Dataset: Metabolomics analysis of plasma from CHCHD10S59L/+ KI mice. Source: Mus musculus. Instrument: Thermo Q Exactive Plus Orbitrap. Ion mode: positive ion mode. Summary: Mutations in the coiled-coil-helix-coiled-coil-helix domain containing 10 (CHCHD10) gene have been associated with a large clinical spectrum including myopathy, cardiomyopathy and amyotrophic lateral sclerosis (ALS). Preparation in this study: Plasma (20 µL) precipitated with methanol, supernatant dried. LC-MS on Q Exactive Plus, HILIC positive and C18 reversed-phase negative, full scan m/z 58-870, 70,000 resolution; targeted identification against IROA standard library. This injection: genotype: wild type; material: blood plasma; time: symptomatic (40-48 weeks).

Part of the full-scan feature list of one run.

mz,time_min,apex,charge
184.058,6.10,3.4e5,-
228.085,6.10,6.0e5,-
156.063,6.10,4.7e5,-
90.986,6.11,5.3e5,-
668.872,6.12,7.2e5,-
92.982,6.12,4.2e5,-
805.850,6.13,5.1e5,-
61.041,6.13,5.7e5,-
90.986,6.15,4.2e5,-
80.949,6.15,1.4e6,-
420.886,6.15,1.3e6,-
230.064,6.15,1.3e6,-
352.898,6.15,1.0e6,-
218.920,6.15,8.8e5,-
488.874,6.15,8.2e5,-
624.849,6.15,7.3e5,-
556.861,6.15,7.1e5,-
82.946,6.15,5.8e5,-
319.151,6.15,5.7e5,-
692.837,6.15,5.2e5,-
422.883,6.15,4.6e5,-
211.070,6.15,3.9e5,-
245.075,6.15,3.8e5,-
760.825,6.15,3.7e5,-
281.905,6.15,3.3e5,-
626.847,6.15,3.0e5,-
200.053,6.15,2.9e5,-
354.896,6.15,2.8e5,-
61.041,6.17,6.1e5,-
302.197,6.17,5.4e5,1
643.287,6.17,4.4e5,1
215.126,6.17,3.3e5,-
226.918,6.17,3.2e5,-
603.294,6.17,2.9e5,1
267.117,6.19,1.2e6,1
173.079,6.19,5.6e5,-
167.093,6.20,3.8e5,-
245.075,6.20,3.5e5,-
211.069,6.20,3.5e5,-
623.319,6.21,7.1e5,-
583.326,6.22,1.1e6,1
601.336,6.22,5.5e5,1
645.301,6.22,3.6e5,1
310.057,6.22,2.9e5,-
270.065,6.22,4.5e5,1
704.012,6.23,3.4e5,1
559.333,6.23,3.3e5,1
266.056,6.24,1.6e6,1
288.038,6.24,7.8e5,1
310.020,6.24,5.9e5,1
141.066,6.24,8.5e5,1
703.511,6.24,5.0e5,1
123.056,6.24,4.0e5,-
206.024,6.24,3.5e5,-
82.946,6.24,4.2e5,-
278.038,6.24,3.1e5,-
118.066,6.25,5.9e5,-
131.050,6.25,2.9e5,-
442.354,6.26,6.0e5,1
414.014,6.26,3.4e5,1
288.218,6.27,1.3e6,1
149.060,6.27,4.5e5,-
549.989,6.27,4.1e5,1
482.001,6.27,3.7e5,1
346.026,6.28,2.2e6,1
118.066,6.28,6.9e5,1
248.126,6.28,3.8e5,1
230.064,6.29,1.2e6,1
80.949,6.29,1.1e6,-
82.946,6.29,4.4e5,-
577.413,6.29,3.7e5,1
211.069,6.29,3.7e5,-
420.886,6.29,3.4e5,-
281.905,6.29,3.2e5,-
200.053,6.29,2.9e5,-
366.276,6.29,5.5e5,1
289.101,6.30,6.3e5,1
194.118,6.30,4.1e5,-
136.112,6.30,6.3e5,-
362.242,6.31,9.6e5,1
252.075,6.31,9.6e5,1
74.061,6.31,5.3e5,-
123.100,6.31,3.2e5,-
323.234,6.31,2.9e5,1
317.184,6.32,6.3e5,1
295.202,6.32,5.4e5,1
124.087,6.32,5.2e5,-
312.107,6.33,4.7e5,-
432.323,6.33,3.8e5,1
102.128,6.33,3.1e5,-
181.109,6.33,6.9e5,1
70.066,6.33,3.5e5,-
216.923,6.33,1.9e6,-
80.949,6.33,1.7e6,-
282.230,6.33,1.5e6,1
230.064,6.33,1.3e6,-
113.071,6.33,1.1e6,-
158.118,6.33,7.9e5,1
82.946,6.33,6.2e5,-
114.067,6.33,6.2e5,-
218.920,6.33,6.0e5,-
194.118,6.33,4.2e5,-
170.118,6.33,3.9e5,-
143.082,6.33,3.9e5,-
95.061,6.33,3.8e5,-
111.056,6.33,3.3e5,-
152.107,6.33,3.0e5,-
97.040,6.33,2.9e5,-
196.145,6.33,2.9e5,-
132.102,6.34,1.8e6,-
204.186,6.34,7.9e5,-
136.112,6.34,6.4e5,-
158.154,6.34,3.9e5,-
150.128,6.34,5.1e5,1
106.087,6.35,1.8e6,-
167.118,6.35,6.3e5,-
130.159,6.35,4.2e5,-
128.071,6.35,1.8e6,-
61.041,6.35,7.9e5,-
283.112,6.35,7.5e5,1
151.116,6.35,6.1e5,-
86.061,6.35,5.9e5,-
85.065,6.35,3.9e5,-
184.170,6.35,3.4e5,1
305.094,6.35,3.2e5,-
214.144,6.35,2.9e5,-
129.103,6.35,2.9e5,-
352.899,6.36,2.8e5,-
216.923,6.36,1.7e6,-
230.064,6.36,1.6e6,-
80.949,6.36,1.4e6,-
104.108,6.36,8.0e5,-
245.075,6.36,6.6e5,-
218.920,6.36,5.4e5,-
82.946,6.36,5.2e5,-
319.151,6.36,4.6e5,-
143.082,6.36,4.4e5,-
347.232,6.36,4.2e5,-
145.076,6.36,3.9e5,-
125.071,6.36,3.2e5,-
352.185,6.36,2.8e5,-
70.066,6.37,3.7e5,-
555.295,6.37,3.8e5,1
176.129,6.38,6.0e5,1
74.097,6.38,1.3e6,-
59.061,6.38,4.5e5,-
223.142,6.39,6.3e5,1
689.495,6.39,2.9e5,2
230.064,6.40,9.5e5,1
245.075,6.40,3.4e5,-
319.151,6.40,3.6e5,1
140.071,6.40,2.8e5,-
543.428,6.46,6.1e5,1
618.440,6.46,3.5e5,1
301.213,6.47,3.4e5,1
288.171,6.47,1.1e6,1
497.348,6.48,2.2e6,1
475.366,6.48,2.1e6,1
526.294,6.48,8.3e5,1
408.323,6.49,3.7e5,-
150.078,6.50,1.1e6,1
146.118,6.50,4.8e5,1
246.207,6.51,9.3e5,1
352.260,6.51,5.5e5,1
449.373,6.52,1.1e6,1
502.294,6.52,8.4e5,1
427.391,6.53,8.5e5,1
492.252,6.53,4.2e5,1
210.111,6.54,2.8e5,-
194.118,6.54,4.1e5,-
312.041,6.55,1.4e6,1
364.122,6.55,4.6e5,-
87.101,6.55,1.6e6,1
215.176,6.55,9.5e5,1
329.143,6.55,4.1e5,1
475.366,6.55,1.9e6,1
61.041,6.55,6.0e5,-
545.444,6.56,6.0e5,1
115.087,6.57,3.2e5,-
397.131,6.57,3.2e5,-
314.281,6.57,7.0e5,1
336.263,6.58,4.5e5,1
185.165,6.59,2.2e6,1
112.076,6.60,5.1e5,-
618.440,6.60,4.2e5,1
158.964,6.62,3.2e5,-
438.299,6.62,3.0e5,1
634.435,6.62,8.2e5,1
567.239,6.62,5.9e5,1
246.207,6.63,1.6e6,1
230.064,6.63,4.0e5,-
168.114,6.64,2.9e5,-
362.021,6.64,4.4e5,1
172.095,6.65,1.1e6,1
61.041,6.65,6.2e5,-
116.108,6.66,1.2e6,1
112.076,6.66,5.2e5,-
100.076,6.66,3.3e5,-
131.090,6.67,6.3e5,1
132.066,6.67,2.9e5,-
72.082,6.68,9.9e5,1
360.227,6.68,1.2e6,1
119.050,6.68,9.9e5,-
545.444,6.68,5.8e5,1
478.294,6.68,5.7e5,1
118.066,6.68,3.0e5,-
88.076,6.69,1.6e6,-
147.044,6.69,5.9e5,-
126.067,6.69,3.6e5,-
106.087,6.69,1.7e6,-
421.341,6.69,1.6e6,1
123.045,6.69,1.2e6,1
249.160,6.70,1.1e6,1
399.360,6.70,8.3e5,1
548.276,6.71,4.8e5,1
242.020,6.71,7.2e5,1
437.315,6.72,9.5e5,1
192.040,6.72,3.0e5,-
133.106,6.73,7.1e5,1
257.994,6.73,8.6e5,1
854.574,6.73,3.0e5,1
564.250,6.74,1.2e6,1
818.609,6.74,3.1e5,1
112.896,6.75,1.9e6,-
602.206,6.75,5.4e5,1
208.014,6.76,1.8e6,1
294.844,6.79,1.9e6,-
546.729,6.79,2.1e6,1
502.294,6.79,1.3e6,-
462.767,6.79,1.2e6,-
210.883,6.79,9.7e5,-
216.064,6.79,7.9e5,-
798.615,6.79,7.2e5,-
578.206,6.79,5.9e5,1
714.653,6.80,6.7e5,-
61.041,6.80,5.6e5,-
126.921,6.80,6.1e5,-
444.795,6.80,3.0e5,-
526.759,6.80,1.1e6,1
540.250,6.80,1.0e6,-
442.797,6.80,8.1e5,-
503.298,6.80,3.8e5,-
79.990,6.80,3.7e5,-
694.683,6.80,2.9e5,-
188.069,6.81,5.4e5,-
532.704,6.81,2.8e5,-
797.619,6.81,2.9e5,-
630.691,6.82,7.9e5,-
61.041,6.82,5.0e5,-
610.721,6.82,3.9e5,-
122.097,6.83,1.4e6,1
828.533,6.83,3.1e5,1
790.578,6.84,3.8e5,1
122.940,6.84,3.6e5,-
88.076,6.85,7.5e5,-
280.819,6.85,6.4e5,-
358.836,6.85,5.4e5,-
276.872,6.85,5.3e5,-
61.041,6.85,5.1e5,-
282.817,6.85,3.4e5,-
520.281,6.85,3.0e5,1
482.326,6.86,5.6e5,1
274.874,6.87,2.2e6,-
112.896,6.87,1.6e6,-
190.912,6.87,6.8e5,-
313.853,6.87,5.5e5,-
114.893,6.87,4.4e5,-
480.310,6.88,1.2e6,-
818.609,6.88,1.0e6,1
518.266,6.88,4.9e5,1
83.061,6.88,9.2e5,1
804.531,6.88,6.3e5,1
821.628,6.88,3.5e5,-
824.619,6.89,5.8e5,1
58.066,6.89,4.9e5,-
481.313,6.89,3.2e5,-
766.577,6.89,1.3e6,1
820.624,6.89,5.8e5,-
122.097,6.90,1.5e6,-
868.529,6.90,5.3e5,1
830.573,6.90,2.1e6,1
125.000,6.90,6.0e5,-
393.894,6.90,2.9e5,-
83.061,6.91,9.7e5,-
225.971,6.91,1.5e6,-
409.284,6.91,1.5e6,1
371.328,6.91,9.1e5,1
98.985,6.92,6.0e5,-
58.066,6.92,9.3e5,-
820.588,6.93,2.2e6,1
838.633,6.93,7.1e5,1
59.074,6.93,3.7e5,-
818.572,6.93,2.8e5,1
61.041,6.93,5.6e5,-
847.546,6.93,2.0e6,-
125.000,6.93,1.1e6,-
133.032,6.93,9.3e5,1
516.250,6.93,8.6e5,1
104.053,6.93,7.0e5,-
554.206,6.93,3.6e5,-
858.543,6.93,3.1e5,-
58.066,6.94,8.2e5,1
797.627,6.95,7.7e5,-
98.985,6.96,9.1e5,-
122.097,6.97,1.5e6,-
61.041,6.97,6.0e5,-
828.554,6.97,1.6e6,1
834.545,6.97,5.9e5,1
842.515,6.97,4.1e5,1
125.000,7.00,1.6e6,-
794.570,7.00,7.7e5,1
149.101,7.00,6.6e5,-
492.250,7.00,6.6e5,-
114.092,7.00,5.4e5,-
531.428,7.00,4.8e5,1
827.601,7.00,3.4e5,-
98.985,7.00,1.1e6,-
792.556,7.00,8.5e5,1
86.061,7.01,6.1e5,-
112.896,7.01,4.8e5,-
824.534,7.01,4.7e5,-
83.061,7.01,1.2e6,-
260.186,7.02,8.2e5,-
104.071,7.02,3.5e5,-
151.116,7.03,5.4e5,-
847.547,7.03,4.9e5,-
73.029,7.03,2.8e5,-
826.599,7.03,6.1e5,-
766.578,7.04,5.3e5,1
802.539,7.04,3.3e5,1
452.278,7.04,3.2e5,-
86.097,7.04,2.9e5,-
118.087,7.05,1.9e6,-
744.592,7.05,5.0e5,1
237.087,7.05,3.8e5,-
768.557,7.05,8.2e5,1
778.541,7.05,7.9e5,1
834.587,7.05,1.2e6,-
742.577,7.05,1.1e6,1
838.575,7.05,7.0e5,1
74.097,7.05,4.5e5,-
524.278,7.07,3.1e5,-
835.591,7.07,6.3e5,1
832.571,7.07,4.1e5,-
158.154,7.07,2.8e5,-
83.061,7.08,8.1e5,-
828.576,7.08,6.5e5,-
754.541,7.09,3.6e5,-
83.061,7.09,9.7e5,-
166.087,7.10,4.8e5,-
173.092,7.10,3.3e5,-
162.076,7.10,1.3e6,-
144.066,7.10,1.8e6,-
61.041,7.10,5.5e5,-
177.095,7.10,2.9e5,-
787.170,7.11,5.0e5,1
798.566,7.11,5.6e5,1
58.065,7.11,2.9e5,-
772.624,7.12,1.7e6,1
144.102,7.12,3.8e5,-
786.016,7.12,5.2e5,1
770.609,7.13,1.4e6,1
804.554,7.13,4.8e5,-
830.556,7.14,2.9e5,-
815.565,7.14,2.9e5,-
149.100,7.14,1.0e6,-
810.545,7.15,1.2e6,1
240.233,7.15,8.7e5,-
794.569,7.15,2.9e5,-
807.560,7.15,1.4e6,-
381.252,7.15,9.7e5,-
794.511,7.15,9.6e5,1
718.576,7.15,3.6e5,-
828.613,7.16,4.3e5,-
147.085,7.16,6.1e5,-
158.118,7.16,4.2e5,-
158.081,7.17,1.5e6,-
844.609,7.18,3.0e5,-
58.065,7.18,3.8e5,-
172.133,7.18,4.1e5,-
761.136,7.18,3.5e5,-
282.280,7.19,3.7e5,-
215.085,7.19,3.2e5,-
166.063,7.19,3.1e5,-
760.021,7.19,3.0e5,-
759.114,7.19,6.5e5,1
104.108,7.20,5.0e5,-
821.555,7.21,8.2e5,-
758.014,7.21,7.3e5,1
827.601,7.21,4.7e5,-
857.576,7.21,3.9e5,-
808.532,7.21,3.6e5,-
820.552,7.22,1.4e6,-
826.599,7.22,9.9e5,-
822.604,7.22,8.9e5,1
856.572,7.22,8.4e5,-
583.354,7.22,5.4e5,1
759.143,7.22,3.9e5,-
204.087,7.22,3.6e5,-
824.582,7.22,7.7e5,1
